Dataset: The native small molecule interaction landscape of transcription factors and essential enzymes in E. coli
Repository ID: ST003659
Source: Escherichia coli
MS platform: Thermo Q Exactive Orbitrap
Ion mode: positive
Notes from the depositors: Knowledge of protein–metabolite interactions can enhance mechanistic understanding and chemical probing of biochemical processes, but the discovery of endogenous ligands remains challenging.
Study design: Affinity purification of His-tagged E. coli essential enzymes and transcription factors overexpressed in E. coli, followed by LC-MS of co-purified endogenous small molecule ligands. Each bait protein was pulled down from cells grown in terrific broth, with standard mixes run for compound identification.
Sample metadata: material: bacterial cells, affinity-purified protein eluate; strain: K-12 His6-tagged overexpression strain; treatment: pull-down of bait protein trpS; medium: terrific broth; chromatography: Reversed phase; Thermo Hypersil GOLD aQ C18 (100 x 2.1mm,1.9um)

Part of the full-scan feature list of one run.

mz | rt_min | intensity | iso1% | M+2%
265.361 | 0.26 | 1.5e5 | - | -
265.137 | 0.37 | 1.2e5 | - | -
118.088 | 0.43 | 1.1e5 | - | -
184.888 | 0.48 | 8.8e4 | - | -
124.109 | 0.54 | 8.1e5 | - | -
265.135 | 0.69 | 1.4e5 | - | -
265.362 | 0.73 | 1.3e5 | - | -
265.130 | 0.84 | 1.0e5 | - | -
180.101 | 0.91 | 9.8e4 | - | -
301.224 | 0.95 | 3.8e7 | 14 | 1
317.219 | 0.95 | 9.7e6 | 14 | -
200.104 | 0.95 | 2.8e6 | - | -
242.218 | 0.95 | 1.6e6 | 19 | -
319.258 | 0.95 | 4.2e5 | - | -
293.243 | 0.95 | 1.9e5 | - | -
850.072 | 0.95 | 1.5e5 | - | -
239.224 | 0.97 | 6.2e8 | 13 | 33
118.122 | 0.97 | 5.3e8 | 7 | -
235.237 | 0.97 | 4.2e8 | 14 | 1
219.242 | 0.97 | 1.8e7 | 14 | -
279.263 | 0.97 | 1.4e7 | 16 | 1
255.219 | 0.97 | 5.2e6 | 14 | 79
240.221 | 0.97 | 4.0e6 | - | -
277.201 | 0.97 | 3.4e6 | - | -
222.086 | 0.97 | 3.2e6 | - | -
236.235 | 0.97 | 3.2e6 | - | -
262.906 | 0.97 | 3.1e6 | - | -
260.063 | 0.97 | 2.9e6 | - | -
319.135 | 0.97 | 1.9e6 | 12 | -
119.120 | 0.97 | 1.9e6 | 13 | -
238.080 | 0.97 | 1.5e6 | - | -
263.109 | 0.97 | 1.3e6 | - | -
160.086 | 0.97 | 1.2e6 | - | -
393.172 | 0.97 | 8.9e5 | - | -
291.140 | 0.97 | 6.7e5 | - | -
277.125 | 0.97 | 5.5e5 | - | -
337.146 | 0.97 | 5.0e5 | - | -
233.099 | 0.97 | 4.6e5 | - | -
353.207 | 0.97 | 4.5e5 | - | -
258.216 | 0.97 | 4.2e5 | - | -
231.084 | 0.97 | 4.2e5 | - | -
467.209 | 0.97 | 3.7e5 | - | -
1336.340 | 0.97 | 3.5e5 | - | -
178.143 | 0.97 | 2.1e5 | - | -
1391.372 | 0.97 | 1.5e5 | - | -
140.104 | 0.99 | 1.8e7 | 5 | -
164.930 | 0.99 | 1.7e7 | - | -
142.948 | 0.99 | 6.3e6 | - | -
257.098 | 0.99 | 1.6e6 | - | -
306.870 | 0.99 | 1.4e6 | - | -
304.026 | 0.99 | 1.3e6 | - | -
244.870 | 0.99 | 1.0e6 | - | -
328.851 | 0.99 | 1.0e6 | - | -
189.073 | 0.99 | 7.4e5 | - | -
322.037 | 0.99 | 7.0e5 | - | -
297.212 | 0.99 | 5.6e5 | - | -
141.102 | 0.99 | 5.5e5 | - | -
321.151 | 0.99 | 3.8e5 | - | -
285.092 | 0.99 | 2.5e5 | - | -
159.062 | 0.99 | 1.9e5 | - | -
186.911 | 1.01 | 9.5e6 | - | -
226.904 | 1.01 | 8.2e6 | - | -
266.896 | 1.01 | 5.2e6 | - | -
180.096 | 1.01 | 3.9e6 | 7 | -
292.875 | 1.01 | 2.1e6 | - | -
245.099 | 1.01 | 1.5e6 | 9 | -
204.922 | 1.01 | 1.5e6 | - | -
344.019 | 1.01 | 1.0e6 | - | -
200.125 | 1.01 | 7.5e5 | - | -
270.893 | 1.01 | 6.6e5 | - | -
354.876 | 1.01 | 6.3e5 | - | -
500.858 | 1.01 | 6.2e5 | - | -
205.103 | 1.01 | 6.1e5 | - | -
294.873 | 1.01 | 6.0e5 | - | -
248.911 | 1.01 | 5.7e5 | - | -
384.011 | 1.01 | 5.3e5 | - | -
254.898 | 1.01 | 5.0e5 | - | -
118.089 | 1.01 | 4.9e5 | - | -
606.822 | 1.01 | 4.9e5 | - | -
215.088 | 1.01 | 3.5e5 | - | -
416.876 | 1.01 | 3.4e5 | - | -
668.823 | 1.01 | 3.4e5 | - | -
493.973 | 1.01 | 3.3e5 | - | -
301.062 | 1.01 | 3.1e5 | - | -
398.037 | 1.01 | 2.7e5 | - | -
211.055 | 1.01 | 2.2e5 | - | -
400.837 | 1.01 | 1.9e5 | - | -
562.858 | 1.01 | 1.4e5 | - | -
286.060 | 1.03 | 5.5e6 | 7 | -
332.868 | 1.03 | 3.3e6 | - | -
246.068 | 1.03 | 2.4e6 | 8 | -
398.839 | 1.03 | 1.8e6 | - | -
460.840 | 1.03 | 1.4e6 | - | -
482.822 | 1.03 | 1.2e6 | - | -
370.043 | 1.03 | 1.2e6 | - | -
173.078 | 1.03 | 1.0e6 | - | -
376.858 | 1.03 | 9.6e5 | - | -
438.857 | 1.03 | 8.9e5 | - | -
247.114 | 1.03 | 8.7e5 | - | -
217.104 | 1.03 | 8.5e5 | - | -
203.088 | 1.03 | 7.9e5 | - | -
414.032 | 1.03 | 7.8e5 | 21 | -
544.822 | 1.03 | 7.7e5 | - | -
375.162 | 1.03 | 6.6e5 | - | -
522.840 | 1.03 | 6.0e5 | - | -
588.786 | 1.03 | 5.7e5 | - | -
171.062 | 1.03 | 5.6e5 | - | -
311.067 | 1.03 | 5.5e5 | - | -
650.786 | 1.03 | 5.4e5 | - | -
690.804 | 1.03 | 5.4e5 | - | -
522.814 | 1.03 | 5.3e5 | - | -
354.048 | 1.03 | 5.1e5 | - | -
628.804 | 1.03 | 5.1e5 | - | -
259.114 | 1.03 | 5.0e5 | - | -
438.832 | 1.03 | 5.0e5 | - | -
672.768 | 1.03 | 4.9e5 | - | -
603.978 | 1.03 | 4.2e5 | - | -
544.797 | 1.03 | 4.2e5 | - | -
504.803 | 1.03 | 4.1e5 | - | -
248.084 | 1.03 | 4.1e5 | - | -
610.767 | 1.03 | 4.0e5 | - | -
584.840 | 1.03 | 3.9e5 | - | -
193.952 | 1.03 | 3.8e5 | - | -
195.060 | 1.03 | 3.8e5 | - | -
420.019 | 1.03 | 3.7e5 | - | -
716.731 | 1.03 | 3.2e5 | - | -
314.055 | 1.03 | 3.2e5 | - | -
416.850 | 1.03 | 3.2e5 | - | -
460.012 | 1.03 | 3.2e5 | - | -
566.804 | 1.03 | 3.0e5 | - | -
694.750 | 1.03 | 3.0e5 | - | -
335.167 | 1.03 | 2.9e5 | - | -
774.786 | 1.03 | 2.9e5 | - | -
942.749 | 1.03 | 2.8e5 | - | -
310.886 | 1.03 | 2.8e5 | - | -
565.976 | 1.03 | 2.7e5 | - | -
796.767 | 1.03 | 2.5e5 | - | -
1026.732 | 1.03 | 2.4e5 | - | -
235.142 | 1.03 | 2.4e5 | - | -
734.768 | 1.03 | 2.3e5 | - | -
372.907 | 1.03 | 2.3e5 | - | -
457.023 | 1.03 | 2.2e5 | - | -
323.107 | 1.03 | 2.2e5 | - | -
193.044 | 1.03 | 2.1e5 | - | -
178.158 | 1.03 | 1.9e5 | - | -
351.060 | 1.03 | 1.8e5 | - | -
712.786 | 1.03 | 1.8e5 | - | -
800.713 | 1.03 | 1.6e5 | - | -
836.785 | 1.03 | 1.5e5 | - | -
818.749 | 1.03 | 1.5e5 | - | -
136.112 | 1.04 | 2.2e6 | 12 | -
392.024 | 1.04 | 2.1e6 | - | -
352.032 | 1.04 | 1.7e6 | 12 | -
563.960 | 1.04 | 1.4e6 | 17 | -
541.978 | 1.04 | 1.1e6 | 12 | -
603.952 | 1.04 | 9.2e5 | - | -
457.996 | 1.04 | 8.5e5 | - | -
339.908 | 1.04 | 7.7e5 | - | -
326.053 | 1.04 | 7.1e5 | - | -
301.125 | 1.04 | 6.7e5 | - | -
316.920 | 1.04 | 4.9e5 | - | -
303.140 | 1.04 | 4.2e5 | - | -
643.997 | 1.04 | 4.2e5 | - | -
405.880 | 1.04 | 4.0e5 | - | -
709.943 | 1.04 | 3.9e5 | - | -
349.182 | 1.04 | 3.6e5 | - | -
356.912 | 1.04 | 3.5e5 | - | -
525.984 | 1.04 | 3.2e5 | - | -
377.177 | 1.04 | 3.2e5 | - | -
771.942 | 1.04 | 3.1e5 | - | -
347.167 | 1.04 | 2.8e5 | - | -
128.914 | 1.04 | 2.7e5 | - | -
438.879 | 1.04 | 2.7e5 | - | -
233.944 | 1.04 | 2.6e5 | - | -
753.906 | 1.04 | 2.5e5 | - | -
631.948 | 1.04 | 2.3e5 | - | -
493.166 | 1.04 | 2.3e5 | - | -
511.844 | 1.04 | 2.2e5 | - | -
593.805 | 1.04 | 2.1e5 | - | -
481.261 | 1.04 | 2.1e5 | - | -
709.916 | 1.04 | 2.0e5 | - | -
778.732 | 1.04 | 2.0e5 | - | -
345.151 | 1.04 | 1.8e5 | - | -
319.190 | 1.04 | 1.7e5 | - | -
330.050 | 1.04 | 1.7e5 | - | -
551.836 | 1.04 | 1.6e5 | - | -
1023.888 | 1.04 | 1.6e5 | - | -
1194.697 | 1.04 | 1.6e5 | - | -
880.750 | 1.04 | 1.5e5 | - | -
560.015 | 1.04 | 1.5e5 | - | -
537.981 | 1.04 | 1.5e5 | - | -
906.678 | 1.04 | 1.3e5 | - | -
292.180 | 1.04 | 1.3e5 | - | -
413.265 | 1.04 | 1.2e5 | - | -
436.014 | 1.06 | 2.2e6 | 11 | -
497.989 | 1.06 | 1.6e6 | 11 | -
432.017 | 1.06 | 1.5e6 | 9 | -
498.014 | 1.06 | 8.0e5 | 14 | -
261.130 | 1.06 | 6.3e5 | - | -
669.924 | 1.06 | 5.7e5 | - | -
519.997 | 1.06 | 5.5e5 | - | -
625.961 | 1.06 | 5.0e5 | - | -
687.961 | 1.06 | 4.9e5 | - | -
665.979 | 1.06 | 4.9e5 | - | -
749.961 | 1.06 | 4.2e5 | - | -
305.156 | 1.06 | 4.0e5 | - | -
833.942 | 1.06 | 3.6e5 | - | -
393.208 | 1.06 | 3.2e5 | - | -
307.114 | 1.06 | 3.0e5 | - | -
1286.665 | 1.06 | 2.9e5 | - | -
1001.906 | 1.06 | 2.5e5 | - | -
647.943 | 1.06 | 2.4e5 | - | -
1228.589 | 1.06 | 2.2e5 | - | -
731.924 | 1.06 | 2.1e5 | - | -
568.841 | 1.06 | 2.0e5 | - | -
227.088 | 1.06 | 2.0e5 | - | -
939.907 | 1.06 | 2.0e5 | - | -
1110.714 | 1.06 | 1.7e5 | - | -
990.658 | 1.06 | 1.5e5 | - | -
226.951 | 1.06 | 1.2e5 | - | -
738.810 | 1.08 | 1.7e6 | 8 | -
884.792 | 1.08 | 1.6e6 | 14 | 7
906.774 | 1.08 | 1.6e6 | 13 | -
610.864 | 1.08 | 1.5e6 | 10 | -
358.917 | 1.08 | 1.0e6 | - | -
476.007 | 1.08 | 9.7e5 | 14 | -
442.900 | 1.08 | 9.6e5 | - | -
1220.721 | 1.08 | 7.9e5 | 24 | -
1242.702 | 1.08 | 7.6e5 | - | -
1034.719 | 1.08 | 6.2e5 | - | -
581.997 | 1.08 | 5.0e5 | - | -
1264.685 | 1.08 | 5.0e5 | - | -
299.916 | 1.08 | 4.3e5 | - | -
445.872 | 1.08 | 4.0e5 | - | -
862.810 | 1.08 | 3.8e5 | - | -
1348.665 | 1.08 | 3.4e5 | - | -
1122.620 | 1.08 | 3.2e5 | - | -
1078.683 | 1.08 | 3.2e5 | - | -
1144.629 | 1.08 | 3.0e5 | - | -
1082.627 | 1.08 | 2.9e5 | - | -
616.851 | 1.08 | 2.7e5 | - | -
329.096 | 1.08 | 2.4e5 | - | -
1085.888 | 1.08 | 2.4e5 | - | -
1118.701 | 1.08 | 2.3e5 | - | -
727.979 | 1.08 | 2.2e5 | - | -
1038.664 | 1.08 | 2.1e5 | - | -
190.953 | 1.08 | 2.0e5 | - | -
917.924 | 1.08 | 2.0e5 | - | -
1169.871 | 1.08 | 1.9e5 | - | -
1308.648 | 1.08 | 1.8e5 | - | -
129.052 | 1.08 | 1.8e5 | - | -
1107.869 | 1.08 | 1.7e5 | - | -
1400.519 | 1.08 | 1.7e5 | - | -
1294.555 | 1.08 | 1.7e5 | - | -
844.722 | 1.08 | 1.6e5 | - | -
899.889 | 1.08 | 1.4e5 | - | -
379.901 | 1.08 | 1.3e5 | - | -
396.848 | 1.08 | 1.0e5 | - | -
168.945 | 1.10 | 3.2e7 | - | -
318.899 | 1.10 | 1.4e7 | 4 | 3
424.863 | 1.10 | 8.7e6 | 6 | 3
296.917 | 1.10 | 7.0e6 | 3 | -
486.864 | 1.10 | 6.1e6 | 7 | 4
570.846 | 1.10 | 5.0e6 | 9 | 4
124.109 | 1.10 | 4.8e6 | 8 | -
464.882 | 1.10 | 4.5e6 | 7 | 3
380.899 | 1.10 | 4.2e6 | 5 | 3
302.904 | 1.10 | 4.0e6 | 4 | -
526.882 | 1.10 | 3.9e6 | 10 | 5
632.846 | 1.10 | 3.7e6 | 12 | -
548.864 | 1.10 | 3.7e6 | 10 | 6
716.828 | 1.10 | 2.7e6 | 12 | 7
800.810 | 1.10 | 2.1e6 | 13 | -
968.774 | 1.10 | 1.7e6 | 13 | -
694.846 | 1.10 | 1.7e6 | 11 | -
212.935 | 1.10 | 1.6e6 | - | -
1052.756 | 1.10 | 1.5e6 | 15 | -
822.792 | 1.10 | 1.5e6 | 16 | -
1136.739 | 1.10 | 1.3e6 | 19 | -
554.825 | 1.10 | 9.9e5 | - | -
826.737 | 1.10 | 9.8e5 | - | -
1074.738 | 1.10 | 9.5e5 | - | -
386.886 | 1.10 | 9.4e5 | - | -
760.792 | 1.10 | 9.1e5 | - | -
778.828 | 1.10 | 8.8e5 | - | -
1030.774 | 1.10 | 7.0e5 | - | -
398.884 | 1.10 | 6.5e5 | - | -
1012.738 | 1.10 | 5.6e5 | - | -
950.737 | 1.10 | 5.5e5 | - | -
910.721 | 1.10 | 5.3e5 | - | -
492.850 | 1.10 | 4.8e5 | - | -
470.869 | 1.10 | 4.7e5 | - | -
1180.702 | 1.10 | 4.6e5 | - | -
638.833 | 1.10 | 4.1e5 | - | -
660.815 | 1.10 | 2.9e5 | - | -
196.940 | 1.10 | 2.8e5 | - | -
370.892 | 1.10 | 2.6e5 | - | -
1202.682 | 1.10 | 2.6e5 | - | -
1432.646 | 1.10 | 2.6e5 | - | -
382.889 | 1.10 | 2.5e5 | - | -
682.797 | 1.10 | 2.4e5 | - | -
744.797 | 1.10 | 2.4e5 | - | -
410.884 | 1.10 | 2.3e5 | - | -
1253.853 | 1.10 | 1.7e5 | - | -
678.851 | 1.10 | 1.7e5 | - | -
476.856 | 1.10 | 1.6e5 | - | -
1494.644 | 1.10 | 1.5e5 | - | -
806.797 | 1.10 | 1.5e5 | - | -
700.833 | 1.10 | 1.5e5 | - | -
868.797 | 1.10 | 1.5e5 | - | -
1162.664 | 1.10 | 1.3e5 | - | -
788.760 | 1.10 | 1.2e5 | - | -
155.154 | 1.10 | 1.1e5 | - | -
128.953 | 1.12 | 1.9e8 | 1 | 1
234.917 | 1.12 | 7.5e7 | 3 | 1
274.909 | 1.12 | 7.1e7 | 2 | 2
340.881 | 1.12 | 3.7e7 | 4 | 2
402.881 | 1.12 | 1.1e7 | 5 | 2
486.838 | 1.12 | 9.0e6 | 5 | 3
508.846 | 1.12 | 4.5e6 | 7 | -
252.927 | 1.12 | 4.2e6 | 3 | -
592.827 | 1.12 | 3.7e6 | 8 | 6
654.828 | 1.12 | 3.7e6 | 10 | 5
636.791 | 1.12 | 3.3e6 | 11 | 5
658.772 | 1.12 | 3.1e6 | 7 | -
592.801 | 1.12 | 3.0e6 | - | -
614.809 | 1.12 | 2.9e6 | 8 | 6
676.810 | 1.12 | 2.7e6 | 9 | 5
408.868 | 1.12 | 2.6e6 | 6 | -
698.791 | 1.12 | 2.5e6 | 10 | 5
342.897 | 1.12 | 2.2e6 | - | -
354.894 | 1.12 | 2.1e6 | - | -
358.892 | 1.12 | 2.0e6 | - | -
236.933 | 1.12 | 1.8e6 | - | -
782.773 | 1.12 | 1.6e6 | 15 | -
448.861 | 1.12 | 1.5e6 | - | -
804.757 | 1.12 | 1.4e6 | - | -
514.832 | 1.12 | 1.2e6 | - | -
954.683 | 1.12 | 1.0e6 | 14 | -
698.764 | 1.12 | 1.0e6 | - | -
990.756 | 1.12 | 9.7e5 | 17 | -
1158.721 | 1.12 | 9.1e5 | - | -
742.755 | 1.12 | 8.1e5 | - | -
928.756 | 1.12 | 7.5e5 | - | -
932.701 | 1.12 | 7.2e5 | - | -
620.796 | 1.12 | 6.9e5 | - | -
576.833 | 1.12 | 4.8e5 | - | -
870.698 | 1.12 | 4.6e5 | - | -
1016.656 | 1.12 | 4.6e5 | - | -
866.725 | 1.12 | 4.6e5 | - | -
1326.685 | 1.12 | 4.4e5 | - | -
844.773 | 1.12 | 4.3e5 | - | -
1100.665 | 1.12 | 4.1e5 | - | -
532.869 | 1.12 | 3.9e5 | - | -
1056.702 | 1.12 | 3.9e5 | - | -
946.792 | 1.12 | 3.7e5 | - | -
422.884 | 1.12 | 3.6e5 | - | -
1388.681 | 1.12 | 3.4e5 | - | -
250.948 | 1.12 | 3.3e5 | - | -
1410.663 | 1.12 | 3.2e5 | - | -
1188.592 | 1.12 | 2.8e5 | - | -
554.850 | 1.12 | 2.7e5 | - | -
972.719 | 1.12 | 2.7e5 | - | -
448.886 | 1.12 | 2.6e5 | - | -
1246.647 | 1.12 | 2.3e5 | - | -
164.143 | 1.12 | 2.3e5 | - | -
598.814 | 1.12 | 2.3e5 | - | -
784.814 | 1.12 | 2.3e5 | - | -
280.922 | 1.12 | 2.0e5 | - | -
510.887 | 1.12 | 1.8e5 | - | -
704.778 | 1.12 | 1.8e5 | - | -
1060.646 | 1.12 | 1.7e5 | - | -
170.177 | 1.12 | 1.5e5 | - | -
1184.647 | 1.12 | 1.5e5 | - | -
186.221 | 1.12 | 1.1e5 | - | -
380.873 | 1.14 | 2.3e7 | 5 | 3
446.845 | 1.14 | 1.6e7 | 5 | -
552.809 | 1.14 | 8.0e6 | 7 | -
208.938 | 1.14 | 6.6e6 | - | -
314.902 | 1.14 | 5.3e6 | 3 | -
530.827 | 1.14 | 3.8e6 | 8 | 3
420.866 | 1.14 | 2.7e6 | - | -
720.773 | 1.14 | 1.7e6 | - | -
150.127 | 1.14 | 1.7e6 | 10 | -
764.736 | 1.14 | 1.4e6 | 11 | -
1304.703 | 1.14 | 5.5e5 | - | -
976.664 | 1.14 | 5.3e5 | - | -
1096.720 | 1.14 | 4.9e5 | - | -
118.157 | 1.14 | 3.8e5 | - | -
248.930 | 1.14 | 3.4e5 | - | -
793.924 | 1.14 | 2.8e5 | - | -
888.709 | 1.14 | 2.6e5 | - | -
815.907 | 1.14 | 2.6e5 | - | -
290.883 | 1.14 | 2.5e5 | - | -
848.719 | 1.14 | 2.3e5 | - | -
181.130 | 1.14 | 2.1e5 | - | -
1330.626 | 1.14 | 2.0e5 | - | -
1224.664 | 1.14 | 2.0e5 | - | -
528.848 | 1.14 | 1.6e5 | - | -
604.956 | 1.14 | 1.5e5 | - | -
